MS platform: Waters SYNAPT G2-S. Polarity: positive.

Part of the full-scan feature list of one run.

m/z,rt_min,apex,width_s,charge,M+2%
838.816,7.78,3.7e2,28,-,-
874.303,7.81,4.2e2,30,-,-
564.378,7.81,3.2e2,15,-,-
852.834,7.84,5.0e2,24,-,-
369.435,7.84,4.2e2,17,-,-
402.364,7.84,4.1e2,51,-,-
225.156,7.84,3.3e2,43,-,-
409.283,7.88,4.8e2,22,-,-
789.645,7.88,3.9e2,9,-,-
841.711,7.88,3.7e2,34,-,-
388.397,7.88,2.9e2,21,-,-
1059.344,7.91,4.3e2,11,-,-
988.753,7.91,3.6e2,32,-,-
138.049,7.91,3.4e2,44,-,-
861.742,7.91,3.2e2,17,-,-
668.650,7.91,2.8e2,19,-,-
356.073,7.94,5.4e2,66,-,-
872.750,7.94,5.3e2,17,-,-
202.176,7.94,4.3e2,13,-,-
228.228,7.94,3.8e2,22,-,-
415.043,8.00,3.6e2,46,-,-
318.280,8.00,3.2e2,98,-,-
170.092,8.00,2.7e2,26,-,-
776.654,8.03,4.0e2,30,-,-
948.326,8.03,3.2e2,15,-,-
320.295,8.03,2.7e2,19,-,-
179.111,8.03,2.6e2,24,-,-
171.144,8.07,5.2e2,15,-,-
827.683,8.07,4.0e2,17,-,-
895.750,8.07,3.5e2,22,-,-
875.770,8.07,3.1e2,17,-,-
358.369,8.10,4.9e2,22,-,-
830.707,8.10,4.4e2,36,-,-
187.139,8.10,4.0e2,15,-,-
930.842,8.10,3.5e2,17,-,-
83.079,8.10,3.5e2,45,-,-
1059.331,8.10,3.4e2,58,-,-
603.543,8.10,2.3e2,17,-,-
949.326,8.13,4.7e2,45,-,-
929.823,8.13,4.0e2,15,-,-
184.192,8.16,3.8e2,18,-,-
503.120,8.16,3.4e2,36,-,-
833.704,8.16,3.0e2,28,-,-
844.726,8.22,4.2e2,69,-,-
733.561,8.22,3.3e2,22,-,-
909.281,8.25,4.3e2,17,-,-
285.334,8.25,3.3e2,30,-,-
787.646,8.25,3.1e2,20,-,-
202.175,8.25,2.8e2,11,-,-
1021.351,8.29,3.3e2,34,-,-
915.821,8.29,2.7e2,11,-,-
885.760,8.32,3.5e2,22,-,-
888.789,8.35,3.8e2,32,-,-
139.117,8.35,3.1e2,46,-,-
430.394,8.35,2.3e2,19,-,-
948.323,8.41,4.4e2,36,-,-
300.290,8.41,4.2e2,17,-,-
706.387,8.41,3.8e2,17,-,-
283.173,8.41,3.5e2,21,-,-
617.968,8.41,3.3e2,19,-,-
522.610,8.41,2.5e2,30,-,-
811.793,8.44,4.4e2,17,-,-
200.235,8.44,4.3e2,30,-,-
768.733,8.44,3.9e2,36,-,-
162.107,8.44,2.8e2,34,-,-
796.772,8.47,5.3e2,24,-,-
341.021,8.47,4.4e2,57,-,-
169.093,8.47,4.3e2,21,-,-
256.260,8.47,2.9e2,40,-,-
139.044,8.51,3.4e2,68,-,-
371.233,8.51,3.3e2,15,-,-
217.102,8.51,3.1e2,30,-,-
861.754,8.54,3.5e2,38,-,-
721.528,8.57,3.9e2,32,-,-
552.523,8.57,3.8e2,15,-,-
177.108,8.63,2.3e2,20,-,-
816.694,8.66,3.7e2,36,-,-
388.399,8.66,3.0e2,22,-,-
537.503,8.69,5.3e2,30,-,-
722.530,8.69,5.1e2,32,-,-
902.804,8.69,4.4e2,36,-,-
171.144,8.73,5.0e2,60,-,-
177.122,8.73,3.9e2,45,-,-
901.783,8.73,2.9e2,19,-,-
277.105,8.76,3.3e2,24,-,-
381.084,8.79,3.7e2,22,-,-
828.281,8.85,3.8e2,26,-,-
343.298,8.88,4.3e2,15,-,-
618.343,8.88,4.1e2,24,-,-
706.536,8.88,3.8e2,24,-,-
259.253,8.88,3.5e2,24,-,-
399.255,8.88,2.7e2,30,-,-
409.287,8.91,4.8e2,42,-,-
988.757,8.91,4.2e2,15,-,-
169.092,8.95,4.9e2,75,-,-
212.847,8.95,3.5e2,22,-,-
314.282,8.95,3.1e2,28,-,-
1132.369,8.98,4.3e2,77,-,-
768.734,8.98,2.7e2,17,-,-
358.372,9.01,4.7e2,69,-,-
